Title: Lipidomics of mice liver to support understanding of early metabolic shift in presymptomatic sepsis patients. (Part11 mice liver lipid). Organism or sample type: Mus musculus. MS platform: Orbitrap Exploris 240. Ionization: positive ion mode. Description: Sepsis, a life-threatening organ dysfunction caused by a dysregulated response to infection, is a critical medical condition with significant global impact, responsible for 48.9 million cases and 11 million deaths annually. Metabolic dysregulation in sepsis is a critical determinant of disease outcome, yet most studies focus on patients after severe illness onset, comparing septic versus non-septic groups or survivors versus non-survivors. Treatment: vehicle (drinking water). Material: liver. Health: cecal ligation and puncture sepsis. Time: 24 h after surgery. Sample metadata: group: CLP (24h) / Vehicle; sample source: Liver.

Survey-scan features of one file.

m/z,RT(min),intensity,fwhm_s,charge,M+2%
903.574,9.02,6.1e5,5,-,-
921.564,9.02,4.9e5,14,-,-
1247.863,9.02,4.1e5,7,-,-
1312.364,9.03,8.8e5,9,2,-
954.549,9.03,7.9e5,10,-,-
907.689,9.03,7.8e5,9,-,-
1044.200,9.03,4.7e5,10,-,-
389.397,9.03,4.2e5,32,-,-
810.560,9.03,3.9e5,5,-,-
792.553,9.04,1.0e6,9,1,-
1018.556,9.04,9.9e5,14,-,-
806.569,9.05,1.5e6,16,-,-
863.625,9.05,5.4e5,9,-,-
992.562,9.05,4.6e5,4,-,-
942.562,9.05,4.3e5,5,-,-
892.652,9.05,4.1e5,5,-,-
730.538,9.05,3.7e5,9,-,-
915.547,9.05,3.6e5,3,-,-
818.523,9.06,4.5e5,8,-,-
1220.855,9.06,4.5e5,5,-,-
1048.508,9.06,4.1e5,4,-,-
239.149,9.06,2.3e5,4,-,-
468.389,9.08,2.8e5,9,-,-
596.223,9.08,2.2e5,4,-,-
228.105,9.08,2.0e5,20,-,-
772.526,9.09,1.3e6,6,1,17
807.068,9.09,4.9e5,5,-,-
824.539,9.09,3.9e5,5,-,-
764.523,9.09,2.6e5,4,-,-
840.572,9.10,3.9e5,10,-,-
554.175,9.10,2.7e5,2,-,-
882.599,9.11,7.5e5,7,1,16
898.572,9.11,2.7e5,3,-,-
890.532,9.11,2.3e5,5,-,-
819.524,9.11,1.7e5,5,-,-
371.240,9.13,4.8e5,15,-,-
892.540,9.13,2.1e5,14,-,-
735.487,9.13,1.8e5,4,-,-
490.425,9.14,6.7e5,9,1,-
473.399,9.14,2.8e5,9,-,-
770.605,9.15,9.2e5,15,1,-
777.232,9.15,1.6e5,12,1,-
547.492,9.16,1.9e5,7,-,-
518.457,9.17,4.8e5,7,1,-
632.524,9.19,1.7e5,8,1,-
546.488,9.20,4.4e5,7,-,-
532.473,9.20,2.5e5,8,-,-
214.918,9.20,2.1e5,15,-,-
288.922,9.21,2.3e5,13,-,-
597.429,9.22,3.1e5,10,-,-
594.243,9.23,2.0e5,8,1,-
604.530,9.23,1.6e5,7,-,-
581.454,9.24,8.9e5,9,1,-
282.905,9.24,2.6e5,14,-,-
1199.773,9.24,1.6e5,7,-,-
1215.747,9.25,3.8e5,8,1,39
1194.818,9.27,4.7e5,8,1,-
925.273,9.27,4.4e5,18,-,-
523.451,9.27,3.8e5,9,1,-
541.462,9.27,2.5e5,7,-,-
823.605,9.29,2.1e5,9,-,-
702.213,9.29,2.0e5,16,-,-
614.484,9.29,1.6e5,7,-,-
832.581,9.30,5.0e5,12,-,-
760.236,9.30,2.3e5,6,-,-
1223.853,9.30,1.7e5,6,-,-
350.893,9.31,2.2e5,14,-,-
432.280,9.31,1.6e5,13,-,-
974.498,9.32,2.5e5,4,-,-
586.524,9.32,1.6e5,4,-,-
331.248,9.32,1.6e5,15,-,-
896.500,9.33,3.0e5,3,-,-
944.539,9.34,1.1e6,13,-,-
792.554,9.34,1.1e6,10,-,-
540.447,9.34,2.2e5,9,-,-
916.548,9.35,1.6e6,14,-,-
687.497,9.35,6.7e5,14,1,-
815.561,9.35,6.0e5,11,2,-
881.538,9.35,5.5e5,14,-,-
742.541,9.35,3.5e5,11,-,-
852.565,9.35,3.3e5,4,-,-
223.064,9.35,3.0e5,8,-,-
975.499,9.35,2.5e5,4,-,-
304.300,9.35,2.4e5,16,-,-
819.574,9.35,2.4e5,4,-,-
834.220,9.36,5.2e5,4,1,-
784.072,9.36,5.2e5,11,-,-
830.560,9.36,2.8e5,5,-,-
1224.331,9.37,4.8e5,8,-,-
851.558,9.38,1.3e6,12,-,-
780.561,9.38,1.2e6,11,1,-
700.527,9.38,1.1e6,10,1,-
814.052,9.38,9.8e5,12,-,-
840.528,9.38,8.7e5,12,-,-
1193.342,9.38,6.6e5,8,-,-
757.621,9.38,5.5e5,10,1,-
924.268,9.38,4.6e5,23,-,-
1194.844,9.38,4.5e5,10,-,-
804.622,9.38,4.3e5,12,-,-
980.517,9.38,4.3e5,14,-,-
